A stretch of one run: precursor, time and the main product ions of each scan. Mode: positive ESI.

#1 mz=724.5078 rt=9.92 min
ProductMz,intensity %
588.5281,60
589.5294,22
685.4333,100
686.4376,32
687.4415,5

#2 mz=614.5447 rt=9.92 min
ProductMz,intensity %
225.0433,12
239.0907,14
240.0928,14
264.2681,10
285.9938,9
300.0703,9
301.0621,11
356.0615,18
611.4818,10
614.5406,100

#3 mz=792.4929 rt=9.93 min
ProductMz,intensity %
158.9638,100
226.9505,79
588.4484,10
588.5293,55
589.5077,17
589.5491,20
675.5047,12
676.4839,16
743.4926,15
789.5730,12

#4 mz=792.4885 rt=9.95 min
ProductMz,intensity %
158.9647,100
217.1884,8
226.9523,85
588.5295,43
589.5197,12
589.5588,12
675.4983,18
676.5093,10
789.5867,13
790.5923,8

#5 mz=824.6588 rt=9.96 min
ProductMz,intensity %
226.9552,19
232.9201,7
256.9650,6
588.5316,16
685.4373,8
821.6033,7
822.5286,7
822.6679,13
822.7311,6
824.6543,100

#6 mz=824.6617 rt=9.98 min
ProductMz,intensity %
156.1673,5
158.9661,8
588.5149,18
589.5380,9
648.5147,5
685.4017,9
685.4473,22
821.5966,8
822.6262,25
824.6606,100

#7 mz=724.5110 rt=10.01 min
ProductMz,intensity %
588.5326,36
589.5354,13
685.4333,100
686.4417,28
687.4317,5
722.6087,4

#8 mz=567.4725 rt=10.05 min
ProductMz,intensity %
158.9657,9
226.9474,12
248.2131,5
252.2688,11
264.2686,63
265.2685,21
282.2763,9
294.9399,5
312.3202,5
567.4703,100

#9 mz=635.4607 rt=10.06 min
ProductMz,intensity %
158.9630,4
226.9557,14
567.2747,4
567.3599,10
567.4701,100
568.4727,34
569.4752,12
632.4987,5
632.5587,5
633.4816,5

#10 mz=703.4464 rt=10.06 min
ProductMz,intensity %
226.9498,8
567.4736,100
568.4749,42
569.4626,6
634.4651,8
634.5829,35
635.4744,7
635.5439,6
635.5820,9
701.5643,9

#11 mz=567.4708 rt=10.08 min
ProductMz,intensity %
158.9663,6
226.9525,7
252.2690,7
264.2690,41
265.2622,8
282.2725,11
284.2937,7
300.2888,7
324.2548,8
567.4724,100

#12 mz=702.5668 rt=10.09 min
ProductMz,intensity %
226.9483,17
567.3596,6
567.4647,72
568.4035,7
568.4628,23
632.5587,14
633.5678,8
634.5692,100
635.5818,46
636.5463,8

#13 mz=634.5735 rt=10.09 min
ProductMz,intensity %
135.0043,5
158.9606,8
226.9525,8
264.2733,6
282.2738,6
567.4733,100
568.4689,40
569.4870,11
632.5510,18
634.5746,71

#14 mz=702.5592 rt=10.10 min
ProductMz,intensity %
158.9616,7
226.9474,7
567.4650,28
568.4745,11
632.5567,13
633.5671,5
634.4070,5
634.5746,100
635.5709,43
636.5778,10

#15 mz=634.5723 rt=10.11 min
ProductMz,intensity %
158.9665,11
226.9522,8
264.2680,6
567.2881,4
567.3605,4
567.4658,66
568.4660,19
569.4623,6
632.5540,21
634.5669,100

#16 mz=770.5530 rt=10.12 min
ProductMz,intensity %
226.9548,9
567.4193,8
567.4778,17
632.5544,26
633.5717,11
634.5723,100
635.5104,11
635.5757,50
636.5934,15
766.5182,8

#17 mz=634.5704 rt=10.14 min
ProductMz,intensity %
226.9488,16
294.8815,4
567.3082,4
567.3724,4
567.4650,39
568.4672,10
569.4879,4
632.3969,6
632.5500,30
634.5739,100

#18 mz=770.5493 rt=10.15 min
ProductMz,intensity %
226.9455,12
567.4738,9
632.5544,12
633.5585,8
634.4816,12
634.5722,100
635.5723,53
636.5811,11
766.5519,10
767.5641,10

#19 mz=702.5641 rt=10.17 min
ProductMz,intensity %
158.9647,7
226.9502,25
567.4807,16
632.5623,16
633.5729,9
634.4691,6
634.5775,100
635.5914,26
636.5514,9
702.5549,7

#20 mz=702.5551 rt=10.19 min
ProductMz,intensity %
158.9664,11
226.9520,47
567.4822,16
568.4434,6
632.5648,17
634.4481,10
634.5751,100
635.5630,32
636.5640,17
702.5643,8

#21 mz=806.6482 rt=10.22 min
ProductMz,intensity %
139.0905,7
158.9660,12
187.0500,5
216.9041,4
216.9372,6
226.9480,12
357.2459,4
524.4707,5
668.5419,5
806.6465,100

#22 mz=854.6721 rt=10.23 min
ProductMz,intensity %
134.9989,9
158.9647,7
216.9220,10
226.9497,20
291.0772,10
787.5261,8
851.4567,7
851.6138,13
852.6262,11
854.6643,100

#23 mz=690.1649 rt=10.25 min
ProductMz,intensity %
226.9552,25
240.0982,20
357.0579,19
361.0312,34
362.0322,24
686.4390,20
687.4565,21
687.5674,21
687.6038,22
690.1611,100

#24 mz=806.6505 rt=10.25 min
ProductMz,intensity %
177.1665,5
226.9522,24
243.9398,5
264.2757,8
297.0632,5
317.0061,4
626.5875,6
803.7006,5
804.7434,5
806.6475,100

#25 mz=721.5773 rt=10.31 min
ProductMz,intensity %
140.0737,22
158.9674,30
226.9532,41
294.9331,21
465.3343,100
468.3649,36
468.4013,23
588.5363,41
589.5463,24
719.5469,38

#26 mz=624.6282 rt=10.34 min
ProductMz,intensity %
226.9491,15
310.3023,6
328.3226,9
457.9808,9
477.9542,8
540.0110,17
558.0177,8
622.0322,100
623.0025,8
623.0319,14

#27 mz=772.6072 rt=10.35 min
ProductMz,intensity %
158.9632,10
226.9558,27
362.9335,8
634.5787,20
635.5800,10
704.6189,100
705.5179,9
705.6193,43
706.5977,10
706.6307,14

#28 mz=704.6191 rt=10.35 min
ProductMz,intensity %
158.9667,18
226.9505,40
449.3391,14
567.4620,12
633.5683,9
634.5823,23
635.5734,12
701.5618,11
702.5449,11
704.6141,100

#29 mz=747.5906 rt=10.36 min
ProductMz,intensity %
270.9725,9
377.2321,13
465.3322,23
466.3299,11
678.5963,22
679.6171,9
744.6036,9
745.5378,11
745.5978,11
747.5890,100

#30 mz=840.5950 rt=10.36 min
ProductMz,intensity %
158.9579,6
226.9552,16
362.9357,5
704.6178,100
705.6166,44
706.6174,11
837.6933,5
838.5846,5
838.6476,10

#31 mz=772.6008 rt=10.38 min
ProductMz,intensity %
226.9531,8
634.5743,4
704.6138,100
705.6177,57
706.6238,18
726.5972,4

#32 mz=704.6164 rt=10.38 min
ProductMz,intensity %
158.9646,5
226.9517,14
567.4712,4
634.5242,3
634.5735,9
635.5750,4
701.5317,5
701.6248,5
702.5451,4
704.6172,100

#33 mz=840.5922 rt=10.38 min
ProductMz,intensity %
226.9529,12
704.4791,5
704.6146,100
705.6171,42
706.6086,11
837.6843,5
838.6650,9

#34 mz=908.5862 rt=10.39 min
ProductMz,intensity %
158.9657,62
226.9521,100
227.9510,4
362.9103,5
704.5425,7
704.6212,22
705.5115,5
705.6364,12
838.6760,6
840.6493,5

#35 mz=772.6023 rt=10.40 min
ProductMz,intensity %
226.9497,6
704.6109,100
705.6158,59
706.6206,15

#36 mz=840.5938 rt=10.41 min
ProductMz,intensity %
704.4917,9
704.6129,100
705.6171,48
706.6054,10
837.6161,5
837.6718,7
838.6735,14

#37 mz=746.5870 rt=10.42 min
ProductMz,intensity %
377.2203,11
678.4385,5
678.5974,100
679.6020,51
680.5372,4
680.6049,12
700.5929,6
743.5281,5
743.6053,9
744.5910,11

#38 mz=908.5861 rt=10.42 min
ProductMz,intensity %
158.9380,7
158.9654,72
226.9522,100
704.6150,36
705.6181,20
706.6213,9
836.6464,9
837.6523,11
838.6776,8
839.6915,6

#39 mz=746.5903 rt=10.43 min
ProductMz,intensity %
377.2265,7
465.3320,5
678.4702,7
678.6016,100
679.4473,4
679.4694,5
679.6025,53
680.5660,9
680.6051,11
743.5912,6

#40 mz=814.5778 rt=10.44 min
ProductMz,intensity %
377.2406,5
678.4285,8
678.5044,16
678.5928,100
679.4520,6
679.5945,66
680.5226,9
680.5914,10
681.6179,5
811.5820,5

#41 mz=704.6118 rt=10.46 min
ProductMz,intensity %
158.9626,11
226.9509,29
447.3181,8
634.4655,5
634.5698,34
635.5819,13
656.5551,5
701.5907,6
702.5602,7
704.6129,100

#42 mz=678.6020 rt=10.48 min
ProductMz,intensity %
134.9977,6
151.1112,6
164.9192,14
265.2413,5
270.9730,16
282.2526,5
452.3736,6
675.6139,13
676.6116,12
678.5970,100

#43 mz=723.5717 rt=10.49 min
ProductMz,intensity %
245.1153,7
257.1468,7
465.3188,7
590.5375,11
685.4302,22
686.3517,7
686.4352,12
721.4744,11
721.5634,31
723.5712,100

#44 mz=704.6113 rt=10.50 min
ProductMz,intensity %
149.1269,7
226.9487,36
447.3281,7
634.5729,69
635.5159,8
635.5701,25
636.5668,7
701.5064,7
701.5477,10
704.6099,100

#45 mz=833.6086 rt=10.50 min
ProductMz,intensity %
200.9509,7
226.9189,8
226.9545,17
705.5791,5
705.6196,7
815.6028,6
815.6751,5
817.5195,4
831.6664,5
833.6001,100

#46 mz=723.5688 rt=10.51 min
ProductMz,intensity %
121.1043,6
226.9569,8
245.1169,8
590.5533,11
685.3831,12
685.4407,29
686.4492,10
721.4955,12
721.5692,43
723.5707,100

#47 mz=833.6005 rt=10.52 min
ProductMz,intensity %
158.9670,5
200.9556,5
226.9500,14
321.2159,5
678.5981,5
704.6068,9
705.6055,5
814.6437,5
831.7082,5
833.6082,100

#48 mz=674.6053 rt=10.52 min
ProductMz,intensity %
200.9513,13
604.4840,5
604.5674,28
605.5592,9
616.5740,6
671.5591,9
671.5981,12
672.5823,10
672.6221,14
674.6077,100

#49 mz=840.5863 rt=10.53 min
ProductMz,intensity %
158.9644,26
226.9501,53
362.9355,12
704.5278,11
704.6160,100
705.6172,59
706.6183,13
836.6529,19
837.6688,22
838.6756,13

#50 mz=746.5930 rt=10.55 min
ProductMz,intensity %
200.9498,12
377.2303,16
674.6176,13
675.6127,16
678.5009,11
678.6042,100
679.5945,28
680.5875,14
709.3820,53
710.3967,12

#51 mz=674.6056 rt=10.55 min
ProductMz,intensity %
135.0001,9
191.1837,8
200.9557,20
604.5361,17
605.5631,9
616.5394,9
616.5773,9
672.5513,10
672.5906,16
674.6063,100

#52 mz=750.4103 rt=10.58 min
ProductMz,intensity %
616.5627,100
617.5609,31
678.5875,9
679.5775,12
709.3684,81
710.3908,45
711.3859,50
712.3793,22
747.5886,15
748.6002,9

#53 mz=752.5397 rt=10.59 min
ProductMz,intensity %
616.4470,7
616.5626,100
617.5663,41
618.5704,8
709.3760,47
710.3898,29
711.3810,27
712.3832,12
749.6047,7
750.6119,5

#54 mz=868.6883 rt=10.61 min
ProductMz,intensity %
158.9602,6
226.9512,22
435.2393,6
616.5206,6
801.5894,8
865.4967,8
865.5750,7
865.6495,9
866.6627,8
868.6862,100

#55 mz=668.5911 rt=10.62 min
ProductMz,intensity %
158.9634,7
200.9473,5
226.9477,6
282.2898,6
311.2958,5
382.3059,6
648.5926,6
665.5374,5
666.6035,7
668.5831,100

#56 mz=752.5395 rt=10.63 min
ProductMz,intensity %
226.9466,6
616.4284,6
616.5611,100
617.5675,57
686.6065,6
709.3776,36
710.3905,14
711.3671,24
712.3876,9
749.5861,7

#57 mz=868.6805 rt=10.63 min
ProductMz,intensity %
158.9652,12
226.9498,20
294.9422,5
668.5891,4
865.5746,11
865.6475,5
866.5895,7
866.6288,7
866.7285,4
868.6819,100

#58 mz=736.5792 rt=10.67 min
ProductMz,intensity %
158.9665,15
226.9516,26
479.3439,7
480.3569,5
668.5897,100
669.5994,49
670.6041,7
734.5113,5
734.5576,9
734.6299,5

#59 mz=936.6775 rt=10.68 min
ProductMz,intensity %
158.9468,10
226.9455,41
668.5931,13
868.5792,18
868.6378,38
868.6909,100
869.5593,9
869.6668,51
870.6302,13
870.6953,25

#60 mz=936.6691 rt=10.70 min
ProductMz,intensity %
158.9565,13
226.9540,29
294.9442,12
429.3345,13
430.9217,7
868.5505,14
868.6921,100
869.6931,40
870.6550,8
870.7099,10

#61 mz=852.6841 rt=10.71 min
ProductMz,intensity %
226.9510,9
243.9350,9
247.0524,7
351.1752,7
616.5720,9
668.6301,8
719.5986,8
849.6074,27
850.5723,21
852.6895,100

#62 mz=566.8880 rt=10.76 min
ProductMz,intensity %
158.9624,68
162.0496,8
226.9526,100
282.2813,16
284.2700,7
284.2964,7
309.3251,9
310.3033,20
313.3391,8
453.2561,8

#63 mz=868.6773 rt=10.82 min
ProductMz,intensity %
158.9662,16
226.9484,27
595.4993,11
596.4916,7
596.5323,6
833.6104,6
865.6270,53
866.5580,14
866.6360,39
868.6785,100

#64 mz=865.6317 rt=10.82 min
ProductMz,intensity %
158.9651,6
226.9482,14
595.4937,17
596.5071,12
731.4771,6
833.6267,5
834.5967,6
863.5569,12
863.6183,19
865.6249,100

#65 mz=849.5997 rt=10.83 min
ProductMz,intensity %
158.9451,11
226.9162,12
226.9550,11
301.2790,14
718.6188,24
775.5962,16
817.5699,100
818.5735,78
819.5414,17
847.6465,17

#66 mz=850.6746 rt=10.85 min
ProductMz,intensity %
158.9545,3
226.9575,7
282.2770,5
718.6312,10
817.5738,26
818.5766,14
819.5697,3
834.6171,3
847.6837,4
850.6759,100

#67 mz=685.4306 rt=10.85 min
ProductMz,intensity %
416.9632,12
616.5660,54
617.3947,11
617.5636,33
618.5757,37
620.4215,11
655.7066,11
683.5739,13
683.6040,18
685.4366,100

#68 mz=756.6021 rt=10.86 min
ProductMz,intensity %
618.5818,5
686.5858,12
687.5851,5
688.6196,100
689.5146,4
689.6238,49
690.6166,10
692.6044,16

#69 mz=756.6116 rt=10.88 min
ProductMz,intensity %
618.5165,5
618.5774,12
686.6034,17
687.6110,12
688.5063,9
688.6184,100
689.6260,58
690.6191,15
692.5869,13
692.6165,17

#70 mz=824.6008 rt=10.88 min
ProductMz,intensity %
226.9499,6
264.2716,6
618.5682,6
686.5901,10
687.6079,7
688.6210,100
689.6291,56
690.6206,13
692.6116,24
821.7352,5

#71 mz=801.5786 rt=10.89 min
ProductMz,intensity %
205.0473,3
241.0475,2
242.0543,7
243.0616,5
244.0664,2
256.0669,5
257.0817,2
662.6044,14
663.6103,13
801.5762,100

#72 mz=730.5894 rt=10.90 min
ProductMz,intensity %
660.5900,20
661.5682,5
662.4762,6
662.6021,100
663.6085,42
664.6167,9
727.6004,9
728.6136,7

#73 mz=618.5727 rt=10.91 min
ProductMz,intensity %
107.0879,5
123.9978,5
142.9320,5
455.9980,5
475.9880,5
477.9484,5
540.0094,17
558.0208,6
616.5580,18
618.5775,100

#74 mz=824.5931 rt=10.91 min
ProductMz,intensity %
158.9615,24
226.9523,19
264.2687,8
618.5800,12
686.5973,10
688.6191,100
689.4663,5
689.6251,59
690.6218,15
692.6119,27

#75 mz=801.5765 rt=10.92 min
ProductMz,intensity %
204.0414,1
241.0454,2
242.0543,11
243.0608,3
256.0690,4
257.0814,3
662.6016,12
663.6044,7
664.6102,2
801.5755,100

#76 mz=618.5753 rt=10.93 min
ProductMz,intensity %
287.9305,3
393.9704,4
413.9777,3
455.9805,4
540.0084,7
615.5652,3
615.6053,6
616.5543,9
616.6163,4
618.5709,100

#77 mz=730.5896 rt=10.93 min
ProductMz,intensity %
595.4926,4
660.5864,12
662.4692,4
662.6022,100
663.5068,5
663.6074,44
664.6063,14
686.4356,5
727.5648,5
728.6041,8

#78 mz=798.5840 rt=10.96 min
ProductMz,intensity %
205.0419,8
226.9533,8
242.0569,17
243.0399,6
257.0800,6
660.5967,14
662.4840,9
662.6031,100
663.6037,44
664.6009,7

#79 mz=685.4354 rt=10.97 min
ProductMz,intensity %
616.5632,9
617.5834,4
618.4490,5
618.5778,100
619.5740,46
620.5869,7
685.4304,20

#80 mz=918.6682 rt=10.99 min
ProductMz,intensity %
158.9637,12
226.9543,25
850.5501,22
850.6735,100
851.5176,8
851.6828,69
852.6668,24
853.6854,7
873.6660,7
918.6701,12

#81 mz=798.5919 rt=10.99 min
ProductMz,intensity %
242.0594,13
243.0703,8
660.5479,10
660.5893,10
662.6038,100
663.4952,8
663.6080,49
664.6114,11
795.5616,10
795.6415,8

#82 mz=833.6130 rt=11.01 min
ProductMz,intensity %
158.9598,5
221.0748,2
226.9487,7
342.2076,3
693.6036,3
694.6089,4
802.5566,4
830.7105,3
831.5833,11
833.6115,100

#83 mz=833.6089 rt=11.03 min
ProductMz,intensity %
158.9657,9
226.9495,14
243.0642,2
760.5350,3
801.5762,6
802.5698,4
803.5862,4
831.5469,8
831.5914,7
833.6077,100

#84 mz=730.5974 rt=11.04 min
ProductMz,intensity %
356.2426,11
449.2959,10
449.3374,17
450.3446,8
660.5898,16
661.5988,18
662.5979,100
663.6058,48
686.4355,10
727.5805,13

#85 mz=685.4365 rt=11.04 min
ProductMz,intensity %
616.5653,12
617.5633,6
618.4432,11
618.5710,100
619.5668,41
620.5812,7
682.5797,10
683.5452,6
683.6022,9
685.4349,51

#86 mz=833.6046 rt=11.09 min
ProductMz,intensity %
226.9512,2
243.0622,7
759.5698,7
760.5760,5
773.5769,4
774.5996,2
801.5774,12
802.5799,9
803.5795,5
833.6041,100

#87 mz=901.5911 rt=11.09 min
ProductMz,intensity %
158.9654,22
226.9518,15
801.5890,10
833.4135,9
833.6108,100
834.6185,84
834.6772,77
835.6635,47
836.6155,9
836.6919,11

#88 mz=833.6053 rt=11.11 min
ProductMz,intensity %
243.0622,7
257.0744,3
759.5737,7
760.5787,4
773.5936,4
801.5788,14
802.5884,10
803.5901,7
831.5942,2
833.6058,100

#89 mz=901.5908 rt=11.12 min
ProductMz,intensity %
226.9429,18
801.5843,8
833.5120,17
833.6099,100
834.4988,14
834.6127,90
834.6812,95
835.6257,23
835.6928,41
836.6884,28

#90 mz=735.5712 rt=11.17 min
ProductMz,intensity %
121.0639,3
158.9652,6
226.9539,10
451.3448,3
601.5010,3
669.5925,3
732.6116,4
733.6062,3
733.6400,4
735.5710,100

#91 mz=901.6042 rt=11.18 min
ProductMz,intensity %
158.9691,13
226.9601,10
294.9423,9
833.5618,23
833.6175,58
834.6801,100
835.6252,30
835.6931,23
836.6545,8
836.6937,12

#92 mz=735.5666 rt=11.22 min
ProductMz,intensity %
158.9666,21
226.9588,9
451.3516,9
479.3889,15
670.6111,9
732.5615,12
732.6210,14
733.5643,9
733.6201,16
735.5706,100

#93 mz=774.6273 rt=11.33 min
ProductMz,intensity %
158.9657,11
226.9475,11
362.2603,10
706.5358,10
706.6289,100
707.5486,12
707.6371,56
708.6473,8
771.5565,13
772.5627,11

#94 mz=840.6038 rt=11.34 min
ProductMz,intensity %
158.9683,10
208.0978,15
226.9526,63
362.9081,11
362.9268,11
703.6463,12
706.6317,100
707.6320,37
771.5669,19
772.5761,14

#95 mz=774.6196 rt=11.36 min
ProductMz,intensity %
706.6275,100
707.6375,41
708.5640,6
708.6373,15
728.5897,4
771.5721,6
772.5634,5

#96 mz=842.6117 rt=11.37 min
ProductMz,intensity %
226.9506,9
706.4318,6
706.5187,16
706.6309,100
707.5675,12
707.6269,37
708.5726,6
708.6374,13
771.5813,6
772.5551,10

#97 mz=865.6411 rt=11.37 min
ProductMz,intensity %
158.9440,10
226.9512,20
362.9207,8
732.5528,7
732.6373,41
733.6666,7
833.6021,8
834.6100,11
863.6428,12
865.6322,100

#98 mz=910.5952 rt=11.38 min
ProductMz,intensity %
158.9635,64
159.9656,6
176.9725,6
226.9528,100
706.5583,10
706.6251,28
707.6029,9
707.6445,10
771.5781,9
843.7169,5

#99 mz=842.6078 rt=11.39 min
ProductMz,intensity %
226.9552,5
706.5108,6
706.6273,100
707.6349,48
708.6402,11
771.5702,7
772.5668,5

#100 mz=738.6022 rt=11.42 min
ProductMz,intensity %
367.2455,13
368.2559,4
670.4509,5
670.6083,100
671.6098,37
672.6024,9
735.5554,9
735.5900,13
736.6001,9

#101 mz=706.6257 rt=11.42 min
ProductMz,intensity %
138.9083,4
152.0801,4
158.9685,5
226.9470,8
299.1274,4
437.2757,4
702.6283,6
703.6326,15
704.6071,8
706.6359,100

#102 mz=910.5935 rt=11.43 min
ProductMz,intensity %
158.9252,11
158.9656,100
226.9498,81
294.9447,5
298.0266,4
316.0177,4
676.6129,5
706.6292,32
707.5897,6
707.6508,18

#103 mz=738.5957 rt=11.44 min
ProductMz,intensity %
367.2358,7
670.4467,4
670.6099,100
671.6114,50
672.6196,11
735.5925,6
736.5791,5

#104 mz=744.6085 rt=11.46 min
ProductMz,intensity %
209.0985,8
672.6019,11
674.5570,7
674.6174,14
675.6243,9
676.4951,9
676.6161,100
677.6274,44
678.5910,7
678.6384,11

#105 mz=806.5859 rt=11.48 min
ProductMz,intensity %
670.4293,5
670.6118,100
671.6106,42
672.6282,11

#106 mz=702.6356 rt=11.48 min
ProductMz,intensity %
158.9624,16
226.9513,39
362.9434,7
632.6085,11
682.6282,7
699.5583,7
700.5151,6
700.6284,8
700.6622,13
702.6371,100

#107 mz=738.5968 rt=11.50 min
ProductMz,intensity %
670.6117,100
671.6097,54
672.6144,16
735.5923,8

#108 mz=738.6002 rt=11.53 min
ProductMz,intensity %
367.2382,8
670.4195,5
670.5081,10
670.6079,100
671.4911,10
671.6157,48
672.6184,15

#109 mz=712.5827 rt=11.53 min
ProductMz,intensity %
644.4316,5
644.5113,14
644.5927,100
645.5978,48
646.5542,5
646.5964,10

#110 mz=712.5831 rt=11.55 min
ProductMz,intensity %
644.4360,5
644.5902,100
645.6003,36
646.5989,10
712.5872,5

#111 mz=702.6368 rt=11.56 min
ProductMz,intensity %
158.9326,7
158.9666,16
226.9518,67
294.9419,9
337.2255,6
362.9290,6
633.5916,6
700.6158,8
700.6658,8
702.6302,100

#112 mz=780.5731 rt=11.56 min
ProductMz,intensity %
226.9497,4
644.5956,100
645.5975,41
646.5909,13
708.6163,5

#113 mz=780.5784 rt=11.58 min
ProductMz,intensity %
135.0016,6
644.4471,7
644.5974,100
645.4866,5
645.5993,56
646.5891,10

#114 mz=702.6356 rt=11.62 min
ProductMz,intensity %
158.9651,51
226.9519,100
227.9333,6
294.9444,12
296.9230,5
362.9222,6
447.3568,9
699.6094,13
700.6741,11
702.6451,51

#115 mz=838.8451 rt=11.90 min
ProductMz,intensity %
158.9648,9
226.9529,100
294.9310,12
362.9269,25
430.9019,10
704.5496,6
706.5873,9
706.6382,7
836.5882,7
836.6894,17

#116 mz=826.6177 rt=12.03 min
ProductMz,intensity %
226.9540,7
452.3347,5
688.5629,4
688.6233,15
689.6284,6
690.6353,100
691.5193,5
691.6364,47
692.6414,17
824.7008,6

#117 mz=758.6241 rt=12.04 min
ProductMz,intensity %
226.9476,5
688.4797,4
688.5353,4
688.6047,13
688.6531,5
689.6281,8
690.6320,100
691.6305,48
692.6509,13

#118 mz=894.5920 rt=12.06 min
ProductMz,intensity %
105.0479,6
158.9661,100
226.9500,87
227.9690,7
404.9847,6
690.5552,7
690.6380,45
691.5691,8
691.6364,15
692.6488,8

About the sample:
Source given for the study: animalia
MS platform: maXis
Preparation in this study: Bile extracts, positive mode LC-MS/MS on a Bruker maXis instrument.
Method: positive mode LC-MS/MS, maXis
Material: bile
Project: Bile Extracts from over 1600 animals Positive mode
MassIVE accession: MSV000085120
